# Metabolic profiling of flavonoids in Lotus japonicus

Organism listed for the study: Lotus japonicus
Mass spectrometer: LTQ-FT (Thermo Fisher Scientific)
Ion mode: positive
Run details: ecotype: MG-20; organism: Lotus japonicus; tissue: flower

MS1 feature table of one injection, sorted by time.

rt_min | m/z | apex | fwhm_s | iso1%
26.42 | 346.115 | 8.0e4 | 4 | -
26.42 | 305.158 | 3.8e4 | 24 | -
26.44 | 811.195 | 3.0e4 | 7 | 30
26.44 | 267.237 | 2.8e4 | 44 | -
26.45 | 465.105 | 2.5e4 | 8 | -
26.47 | 272.192 | 6.2e4 | 29 | 10
26.52 | 786.170 | 7.9e4 | 7 | 33
26.52 | 252.218 | 5.6e4 | 13 | 19
26.53 | 250.210 | 4.3e4 | 17 | -
26.53 | 449.055 | 2.9e4 | 15 | -
26.56 | 713.205 | 7.3e4 | 9 | 28
26.56 | 876.261 | 3.5e4 | 8 | 42
26.56 | 261.132 | 3.0e4 | 5 | -
26.56 | 594.170 | 2.8e4 | 7 | -
26.58 | 708.250 | 5.7e4 | 8 | 29
26.58 | 691.223 | 4.3e4 | 9 | 27
26.58 | 305.158 | 3.9e4 | 12 | 14
26.59 | 753.137 | 2.7e4 | 10 | -
26.59 | 954.393 | 2.5e4 | 10 | 54
26.61 | 300.203 | 3.3e4 | 40 | -
26.69 | 252.218 | 5.9e4 | 13 | -
26.69 | 378.031 | 2.4e4 | 17 | -
26.70 | 284.208 | 3.1e4 | 32 | -
26.70 | 261.132 | 3.0e4 | 8 | -
26.72 | 295.130 | 2.6e4 | 9 | -
26.74 | 538.158 | 3.2e4 | 8 | 22
26.77 | 411.224 | 8.8e4 | 7 | 20
26.78 | 657.170 | 3.9e4 | 13 | 31
26.78 | 741.228 | 2.7e4 | 7 | -
26.78 | 433.206 | 2.5e4 | 7 | -
26.80 | 439.159 | 1.6e5 | 9 | 19
26.80 | 284.208 | 3.0e4 | 12 | -
26.80 | 267.237 | 2.4e4 | 18 | -
26.81 | 434.204 | 7.3e4 | 10 | 18
26.81 | 579.174 | 2.8e4 | 54 | -
26.84 | 261.132 | 3.0e4 | 13 | -
26.86 | 252.218 | 6.2e4 | 14 | -
26.89 | 786.170 | 5.7e4 | 7 | 34
26.91 | 272.192 | 6.0e4 | 22 | -
26.91 | 376.162 | 5.3e4 | 9 | 20
26.92 | 381.117 | 4.1e4 | 8 | 20
26.92 | 389.219 | 2.4e4 | 8 | -
26.97 | 411.164 | 2.9e4 | 8 | -
26.97 | 406.209 | 2.4e4 | 8 | -
27.02 | 284.208 | 3.1e4 | 18 | -
27.03 | 295.268 | 4.5e4 | 7 | -
27.03 | 305.158 | 3.4e4 | 8 | -
27.06 | 741.227 | 9.5e4 | 8 | 38
27.06 | 642.225 | 5.6e4 | 8 | 29
27.06 | 349.185 | 3.8e4 | 12 | -
27.08 | 505.363 | 4.4e4 | 28 | 31
27.08 | 267.237 | 2.5e4 | 9 | -
27.10 | 800.186 | 4.5e4 | 8 | 34
27.13 | 421.177 | 4.9e4 | 8 | -
27.13 | 467.120 | 3.7e4 | 10 | 24
27.13 | 305.158 | 3.4e4 | 6 | -
27.16 | 617.151 | 6.2e4 | 30 | -
27.17 | 635.162 | 2.9e4 | 28 | 30
27.19 | 513.220 | 8.4e4 | 8 | 25
27.25 | 613.180 | 1.3e5 | 61 | 32
27.25 | 657.170 | 6.5e4 | 8 | 33
27.28 | 295.268 | 4.9e4 | 4 | -
27.30 | 272.192 | 5.7e4 | 16 | -
27.30 | 597.148 | 5.6e4 | 8 | 25
27.30 | 348.119 | 3.0e4 | 4 | -
27.31 | 1123.686 | 1.2e5 | 80 | 70
27.31 | 346.109 | 9.1e4 | 6 | 8
27.31 | 470.359 | 3.1e4 | 41 | -
27.33 | 602.132 | 8.9e4 | 9 | 26
27.33 | 368.092 | 4.1e4 | 5 | -
27.34 | 449.056 | 4.0e4 | 18 | -
27.34 | 482.088 | 3.3e4 | 15 | -
27.34 | 490.082 | 3.3e4 | 16 | -
27.34 | 947.242 | 2.8e4 | 7 | -
27.34 | 722.683 | 2.5e4 | 7 | 86
27.36 | 735.188 | 5.6e4 | 9 | 35
27.36 | 411.139 | 4.6e4 | 9 | -
27.36 | 729.180 | 2.8e4 | 8 | -
27.36 | 376.034 | 2.8e4 | 52 | 21
27.36 | 940.279 | 2.6e4 | 14 | 49
27.37 | 391.173 | 6.2e4 | 11 | -
27.37 | 389.157 | 5.8e4 | 10 | -
27.37 | 1058.317 | 3.4e4 | 7 | 37
27.37 | 718.184 | 3.2e4 | 7 | 80
27.37 | 983.978 | 2.5e4 | 13 | -
27.39 | 753.138 | 1.3e5 | 10 | 28
27.39 | 597.185 | 1.1e5 | 10 | 27
27.39 | 710.197 | 1.0e5 | 8 | 64
27.39 | 537.643 | 9.1e4 | 9 | 42
27.39 | 745.144 | 4.7e4 | 11 | 31
27.39 | 757.133 | 4.0e4 | 10 | 29
27.39 | 722.180 | 3.9e4 | 6 | 55
27.39 | 545.629 | 3.9e4 | 8 | 59
27.39 | 894.737 | 3.2e4 | 6 | 99
27.39 | 345.614 | 3.2e4 | 6 | -
27.39 | 549.626 | 3.2e4 | 10 | 44
27.39 | 890.738 | 2.9e4 | 6 | 69
27.39 | 744.136 | 2.4e4 | 10 | -
27.41 | 882.753 | 8.0e4 | 7 | 66
27.41 | 365.088 | 7.9e4 | 12 | 34
